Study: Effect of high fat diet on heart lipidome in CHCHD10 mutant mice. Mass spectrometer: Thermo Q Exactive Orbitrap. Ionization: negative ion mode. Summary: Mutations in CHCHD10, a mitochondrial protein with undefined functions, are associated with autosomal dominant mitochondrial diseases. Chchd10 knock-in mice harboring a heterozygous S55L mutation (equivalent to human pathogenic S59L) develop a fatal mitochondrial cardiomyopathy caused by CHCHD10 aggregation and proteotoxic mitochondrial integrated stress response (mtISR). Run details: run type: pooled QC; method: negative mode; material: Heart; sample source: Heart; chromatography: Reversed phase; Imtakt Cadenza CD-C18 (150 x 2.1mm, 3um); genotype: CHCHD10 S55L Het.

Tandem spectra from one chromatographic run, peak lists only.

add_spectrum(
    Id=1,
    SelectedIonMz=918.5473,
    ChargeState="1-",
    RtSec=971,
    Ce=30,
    m_z=[112.9857],
    h=[100]
)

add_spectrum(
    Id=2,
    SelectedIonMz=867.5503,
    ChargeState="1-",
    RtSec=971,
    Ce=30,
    m_z=[61.9881, 327.2353],
    h=[100, 4]
)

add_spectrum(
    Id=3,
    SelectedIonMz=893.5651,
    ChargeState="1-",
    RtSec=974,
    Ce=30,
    m_z=[61.9881, 92.0883, 302.0622, 320.1550, 406.3913, 420.4383, 465.1152, 716.1351],
    h=[100, 5, 7, 6, 6, 6, 7, 8]
)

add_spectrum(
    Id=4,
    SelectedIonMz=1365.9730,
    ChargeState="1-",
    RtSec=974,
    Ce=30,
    m_z=[50.0224, 56.9204, 92.9989, 130.9430, 941.7018, 1181.0890, 1337.7628],
    h=[58, 59, 83, 83, 90, 99, 100]
)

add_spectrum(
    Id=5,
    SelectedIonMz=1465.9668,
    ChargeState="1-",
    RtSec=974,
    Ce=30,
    m_z=[55.0257, 55.9603, 55.9886, 183.0028, 189.8773, 369.9458, 434.7045, 547.5135, 591.7290, 618.7861, 1034.5723, 1183.1804, 1459.8260],
    h=[38, 47, 46, 50, 51, 63, 60, 61, 62, 69, 58, 100, 69]
)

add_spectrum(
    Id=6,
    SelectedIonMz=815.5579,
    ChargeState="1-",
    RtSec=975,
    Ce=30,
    m_z=[63.0433, 112.9855, 168.0433, 267.2329, 279.2316, 280.2367, 402.8654, 413.2766, 513.3252, 561.1705, 618.0809],
    h=[5, 100, 8, 8, 10, 8, 6, 7, 6, 8, 7]
)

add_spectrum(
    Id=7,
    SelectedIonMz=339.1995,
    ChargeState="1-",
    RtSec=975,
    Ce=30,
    m_z=[68.0862, 120.8802, 152.0567, 183.0128, 224.9163, 279.1388, 295.2856, 339.1996],
    h=[2, 2, 3, 12, 3, 3, 3, 100]
)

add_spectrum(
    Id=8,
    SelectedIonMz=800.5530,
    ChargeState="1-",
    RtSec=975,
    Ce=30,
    m_z=[78.9590, 91.1137, 96.9695, 199.8667, 255.2327, 277.2169, 279.2333, 281.2473, 282.2531, 307.2650, 309.2798, 381.3533, 480.3136, 509.8992, 740.5182],
    h=[26, 13, 12, 15, 65, 100, 100, 27, 22, 57, 29, 17, 22, 15, 25]
)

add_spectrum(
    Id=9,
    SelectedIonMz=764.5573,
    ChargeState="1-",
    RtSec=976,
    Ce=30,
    m_z=[61.9881, 78.9590, 168.0430, 303.2336, 304.2366, 329.2510, 386.3891, 532.2255, 687.5491],
    h=[100, 6, 4, 5, 4, 4, 3, 3, 7]
)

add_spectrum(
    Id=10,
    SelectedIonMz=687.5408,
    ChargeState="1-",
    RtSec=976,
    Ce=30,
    m_z=[53.9580, 78.8790, 78.9590, 100.8776, 168.0428, 218.9022, 334.9986, 401.2144, 687.5490],
    h=[7, 7, 100, 8, 84, 10, 9, 9, 85]
)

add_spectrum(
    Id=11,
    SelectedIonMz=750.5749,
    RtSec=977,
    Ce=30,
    m_z=[78.9590, 168.0430, 169.0464, 224.0684, 227.2017, 255.2330, 256.2374, 689.5514, 690.5054],
    h=[12, 14, 3, 3, 100, 90, 3, 4, 32]
)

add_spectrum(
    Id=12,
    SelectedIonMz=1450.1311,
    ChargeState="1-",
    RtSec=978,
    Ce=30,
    m_z=[78.9589, 140.8595, 168.0430, 238.1415, 453.3285, 687.5466, 1425.5723],
    h=[42, 4, 66, 5, 5, 100, 5]
)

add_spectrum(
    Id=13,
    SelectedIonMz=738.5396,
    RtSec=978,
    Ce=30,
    m_z=[78.9590, 140.0120, 168.0430, 279.2330, 688.5483],
    h=[5, 4, 4, 100, 5]
)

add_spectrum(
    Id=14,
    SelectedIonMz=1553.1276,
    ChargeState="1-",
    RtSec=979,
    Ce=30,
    m_z=[62.4298, 78.9589, 88.0837, 96.8706, 131.9521, 168.0429, 173.1303, 182.6041, 281.3515, 375.5316, 652.8171, 687.5448, 688.5455, 942.3987],
    h=[10, 48, 10, 10, 11, 84, 12, 11, 12, 12, 13, 100, 69, 15]
)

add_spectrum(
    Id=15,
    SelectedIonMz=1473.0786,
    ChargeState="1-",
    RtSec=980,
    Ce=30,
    m_z=[64.9822, 67.0185, 78.8797, 176.2059, 197.0089, 283.2411, 289.9507, 373.4427, 579.8196, 613.4286, 819.4193],
    h=[39, 38, 35, 46, 45, 100, 48, 47, 51, 54, 58]
)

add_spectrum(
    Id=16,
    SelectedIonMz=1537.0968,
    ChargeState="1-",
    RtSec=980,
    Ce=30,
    m_z=[52.6285, 54.8393, 61.2204, 61.3019, 78.9589, 83.9205, 102.1536, 116.3092, 147.8021, 152.9958, 182.7100, 205.3260, 283.2644, 284.2687, 316.3523, 444.0812, 645.5303, 663.7128, 718.4843, 745.3235, 862.3210, 897.0770],
    h=[6, 6, 7, 6, 10, 7, 7, 7, 7, 50, 7, 9, 100, 14, 8, 9, 9, 9, 9, 9, 9, 10]
)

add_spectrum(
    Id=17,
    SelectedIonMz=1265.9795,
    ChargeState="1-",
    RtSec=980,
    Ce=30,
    m_z=[55.9447, 58.9528, 179.8077, 248.8026, 287.3139, 292.2209, 413.0533, 777.2848],
    h=[63, 77, 81, 100, 75, 84, 84, 97]
)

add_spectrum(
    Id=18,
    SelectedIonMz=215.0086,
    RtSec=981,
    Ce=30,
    m_z=[96.1250, 98.0266, 111.0085, 127.0030, 144.0087, 154.9987, 187.0252, 215.0099],
    h=[1, 1, 4, 1, 2, 1, 1, 100]
)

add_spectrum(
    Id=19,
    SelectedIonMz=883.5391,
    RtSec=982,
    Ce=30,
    m_z=[53.9006, 54.9479, 70.0499, 106.9890, 112.9857, 152.9961, 157.1078, 180.9724, 194.1324, 233.9006, 242.7271, 264.9816, 319.7361, 392.0956, 599.3229],
    h=[5, 5, 5, 6, 100, 8, 8, 9, 7, 6, 7, 6, 6, 8, 8]
)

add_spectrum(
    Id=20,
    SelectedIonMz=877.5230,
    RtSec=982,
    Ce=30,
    m_z=[59.0137, 146.9610, 168.0435, 174.9561, 281.2482, 282.2520, 283.2430, 327.2326, 328.2357, 385.9795, 392.0839, 506.3229, 708.7021, 817.5517],
    h=[4, 63, 6, 100, 77, 49, 21, 37, 26, 5, 6, 7, 5, 30]
)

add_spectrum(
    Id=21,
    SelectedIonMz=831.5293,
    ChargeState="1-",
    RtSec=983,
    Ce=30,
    m_z=[78.9590, 95.9846, 99.9561, 128.9595, 147.1268, 168.0433, 368.8770, 399.9906, 687.5469],
    h=[42, 9, 11, 18, 12, 51, 11, 11, 100]
)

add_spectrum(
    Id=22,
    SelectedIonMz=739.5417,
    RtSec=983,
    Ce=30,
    m_z=[78.9589, 140.0119, 168.0432, 196.0367, 241.2165, 277.2174, 278.2213, 279.2329, 280.2365, 281.2486, 282.2524, 287.2865, 288.2927, 687.5452, 688.5464, 689.5510],
    h=[46, 4, 52, 3, 8, 11, 9, 100, 69, 11, 8, 11, 8, 54, 4, 20]
)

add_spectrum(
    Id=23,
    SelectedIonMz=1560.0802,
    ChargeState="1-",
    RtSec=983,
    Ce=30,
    m_z=[50.6898, 69.2189, 78.9587, 79.6781, 84.8613, 94.5692, 102.9562, 108.5923, 119.5355, 152.9957, 192.4489, 196.7089, 205.8451, 215.5352, 283.2647, 448.6530, 743.6846, 915.6879, 1051.9980],
    h=[12, 16, 25, 14, 15, 16, 16, 14, 17, 100, 15, 17, 17, 17, 91, 19, 20, 22, 23]
)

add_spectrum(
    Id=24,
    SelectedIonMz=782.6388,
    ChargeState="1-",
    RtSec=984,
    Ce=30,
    m_z=[78.9590, 151.1411, 168.0430, 248.8700, 450.1000, 468.2153, 546.8829, 722.6177],
    h=[74, 4, 79, 5, 4, 4, 4, 100]
)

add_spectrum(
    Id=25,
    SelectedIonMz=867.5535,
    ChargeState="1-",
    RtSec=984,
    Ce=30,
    m_z=[61.9880, 70.9028, 77.1051, 96.9696, 162.8080, 241.1080, 513.9769, 779.9533],
    h=[100, 18, 17, 35, 19, 24, 20, 24]
)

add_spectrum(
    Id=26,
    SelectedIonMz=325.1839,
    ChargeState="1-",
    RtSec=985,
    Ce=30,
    m_z=[121.1318, 183.0125, 325.1844],
    h=[2, 4, 100]
)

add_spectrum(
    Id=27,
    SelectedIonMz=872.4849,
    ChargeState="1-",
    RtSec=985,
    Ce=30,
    m_z=[78.9590, 95.9099, 111.8510, 152.9958, 275.1695, 283.2643, 300.2640, 475.2870, 545.8286, 652.7986],
    h=[27, 15, 14, 78, 19, 100, 16, 16, 17, 19]
)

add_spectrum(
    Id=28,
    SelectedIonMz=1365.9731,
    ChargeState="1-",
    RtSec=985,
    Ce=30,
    m_z=[56.9098, 69.9149, 877.6910, 1116.8136],
    h=[55, 67, 81, 100]
)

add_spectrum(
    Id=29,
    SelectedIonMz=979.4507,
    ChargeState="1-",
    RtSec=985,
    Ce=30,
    m_z=[78.9588, 193.1112, 226.9418, 270.9319, 283.2644, 287.8167, 293.8469, 296.3203, 504.4003, 535.1498, 537.1886],
    h=[59, 59, 83, 73, 100, 64, 55, 67, 66, 69, 98]
)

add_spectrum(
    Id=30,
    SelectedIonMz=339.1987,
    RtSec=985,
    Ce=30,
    m_z=[136.1634, 183.0125, 203.9971, 339.1998],
    h=[2, 3, 2, 100]
)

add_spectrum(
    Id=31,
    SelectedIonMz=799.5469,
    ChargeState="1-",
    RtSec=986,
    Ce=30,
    m_z=[60.9742, 61.9880, 73.9653, 78.9588, 96.9600, 96.9696, 279.2336, 281.2480, 291.0529, 307.2635, 309.2819, 334.8011, 799.5437],
    h=[9, 12, 8, 25, 53, 100, 41, 41, 11, 45, 18, 12, 16]
)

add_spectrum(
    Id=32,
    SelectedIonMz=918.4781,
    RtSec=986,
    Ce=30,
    m_z=[112.9857, 154.8833, 180.9225, 254.9588, 283.2639, 295.9853, 318.9302, 918.4837],
    h=[100, 18, 22, 33, 29, 35, 19, 39]
)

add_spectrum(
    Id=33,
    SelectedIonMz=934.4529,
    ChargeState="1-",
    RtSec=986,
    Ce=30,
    m_z=[78.9590, 135.1465, 179.8928, 196.8947, 224.8021, 255.3062, 275.8758, 283.2635, 500.9998],
    h=[44, 22, 32, 100, 19, 19, 20, 75, 20]
)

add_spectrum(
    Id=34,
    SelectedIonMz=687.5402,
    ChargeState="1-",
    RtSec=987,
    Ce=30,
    m_z=[78.9590, 168.0431, 467.6596, 687.5441],
    h=[96, 88, 3, 100]
)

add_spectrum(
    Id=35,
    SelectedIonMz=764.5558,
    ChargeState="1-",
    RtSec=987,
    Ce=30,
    m_z=[61.9881, 78.9593, 168.0431, 299.7222, 304.2366, 312.9789, 687.5385],
    h=[100, 4, 11, 3, 3, 3, 13]
)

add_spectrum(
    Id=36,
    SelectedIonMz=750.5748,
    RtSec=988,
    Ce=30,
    m_z=[78.9590, 168.0431, 169.0470, 170.0470, 224.0693, 227.2018, 255.2331, 267.2324, 303.2325, 688.5415, 689.5560, 690.5569],
    h=[51, 44, 12, 9, 3, 100, 99, 11, 11, 7, 16, 58]
)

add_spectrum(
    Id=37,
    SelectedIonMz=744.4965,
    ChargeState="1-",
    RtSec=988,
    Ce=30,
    m_z=[59.9053, 62.0172, 64.8979, 78.9589, 131.1302, 196.0385, 247.2100, 281.2272, 325.2168, 405.0004, 436.2830, 744.4910],
    h=[14, 18, 17, 26, 18, 24, 19, 100, 24, 20, 85, 69]
)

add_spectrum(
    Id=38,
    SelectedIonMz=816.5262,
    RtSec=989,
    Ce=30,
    m_z=[78.9588, 112.9857, 168.0426, 224.0681, 240.2716, 255.2328, 298.8542, 303.2333, 309.1145, 688.5472, 766.5339],
    h=[5, 81, 8, 8, 4, 77, 5, 100, 5, 5, 27]
)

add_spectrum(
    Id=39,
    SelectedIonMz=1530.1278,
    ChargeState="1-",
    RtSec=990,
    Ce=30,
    m_z=[68.2779, 78.9591, 83.9808, 86.6214, 88.6544, 89.5176, 91.8077, 92.7295, 108.4122, 148.2861, 168.0428, 212.9180, 248.1374, 255.2332, 261.0068, 629.3610, 687.5436, 688.5497, 823.5875, 1365.0233, 1367.9207],
    h=[8, 62, 9, 11, 10, 8, 73, 10, 9, 9, 90, 12, 11, 10, 11, 13, 100, 65, 12, 14, 12]
)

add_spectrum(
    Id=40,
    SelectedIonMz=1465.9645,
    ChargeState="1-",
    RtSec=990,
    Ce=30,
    m_z=[57.4693, 58.8664, 60.5523, 64.1035, 73.8135, 96.2493, 96.6868, 115.3232, 143.1525, 189.8171, 1071.1019],
    h=[62, 69, 60, 74, 67, 71, 89, 69, 81, 76, 100]
)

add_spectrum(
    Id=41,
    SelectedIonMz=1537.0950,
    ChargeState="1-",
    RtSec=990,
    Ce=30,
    m_z=[78.9590, 91.8064, 91.8118, 152.9956, 266.0598, 283.2648, 307.4563, 327.2341, 419.2569, 437.2637, 747.4928, 834.5233, 977.9247, 1171.7209],
    h=[21, 9, 4, 53, 3, 100, 3, 6, 17, 6, 17, 13, 4, 3]
)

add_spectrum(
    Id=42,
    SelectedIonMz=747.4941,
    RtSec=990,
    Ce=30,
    m_z=[78.9590, 168.0431, 687.5450],
    h=[54, 68, 100]
)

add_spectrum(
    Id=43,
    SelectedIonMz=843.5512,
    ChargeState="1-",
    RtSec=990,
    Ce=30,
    m_z=[61.9880, 91.8079, 573.4233],
    h=[100, 22, 4]
)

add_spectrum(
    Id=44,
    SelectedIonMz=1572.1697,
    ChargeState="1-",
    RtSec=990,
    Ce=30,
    m_z=[54.9538, 58.9545, 63.4667, 64.1051, 70.5290, 82.5106, 89.9093, 91.8065, 109.6792, 152.4688, 152.9957, 280.2097, 283.2647, 419.2580, 496.8999, 540.0680, 651.5776, 747.4911, 925.6915],
    h=[9, 10, 12, 10, 12, 12, 11, 40, 12, 12, 45, 13, 100, 27, 13, 13, 16, 21, 14]
)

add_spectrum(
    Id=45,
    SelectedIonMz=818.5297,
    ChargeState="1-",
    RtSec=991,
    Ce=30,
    m_z=[78.9590, 80.9521, 105.8994, 217.1694, 255.2330, 256.2370, 259.2422, 292.2047, 294.1867, 303.2324, 304.2353, 305.2397, 377.9919, 388.7273, 640.3776, 655.4814, 672.4733, 766.5356],
    h=[8, 7, 7, 6, 63, 11, 9, 7, 7, 100, 12, 8, 7, 7, 7, 7, 8, 11]
)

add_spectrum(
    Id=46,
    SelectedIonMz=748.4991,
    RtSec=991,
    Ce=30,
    m_z=[78.9590, 168.0431, 169.0466, 687.5450, 688.5486],
    h=[80, 91, 8, 37, 100]
)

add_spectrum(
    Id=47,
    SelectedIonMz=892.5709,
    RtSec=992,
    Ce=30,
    m_z=[139.9271, 152.9961, 281.2487, 303.2338, 332.9266, 402.2385, 547.7889],
    h=[14, 61, 100, 18, 17, 16, 18]
)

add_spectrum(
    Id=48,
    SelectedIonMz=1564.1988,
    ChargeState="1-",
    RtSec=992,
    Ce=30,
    m_z=[52.4306, 62.2041, 63.1696, 64.4102, 78.9589, 85.1436, 91.8073, 113.3486, 128.2069, 135.2181, 153.5001, 156.3954, 160.8120, 168.0429, 177.8644, 183.1010, 198.2711, 230.1718, 251.9286, 303.2318, 663.4170, 722.6211, 1492.1833],
    h=[8, 10, 8, 9, 44, 8, 42, 10, 10, 10, 9, 9, 10, 60, 10, 10, 10, 10, 11, 10, 12, 100, 13]
)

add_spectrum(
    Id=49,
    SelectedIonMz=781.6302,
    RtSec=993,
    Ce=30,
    m_z=[78.9590, 168.0431, 237.1181, 374.8864, 376.2097, 721.6106, 722.6172],
    h=[88, 100, 3, 4, 3, 45, 81]
)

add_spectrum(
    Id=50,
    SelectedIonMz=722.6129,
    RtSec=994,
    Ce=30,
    m_z=[78.9588, 168.0432, 184.9476, 255.2342, 303.2323, 401.3207, 601.5432, 659.0322, 722.6130],
    h=[35, 29, 22, 37, 45, 24, 26, 28, 100]
)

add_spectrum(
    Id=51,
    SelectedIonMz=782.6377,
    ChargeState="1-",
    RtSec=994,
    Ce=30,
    m_z=[78.9590, 168.0430, 722.6164, 723.6168],
    h=[61, 81, 100, 4]
)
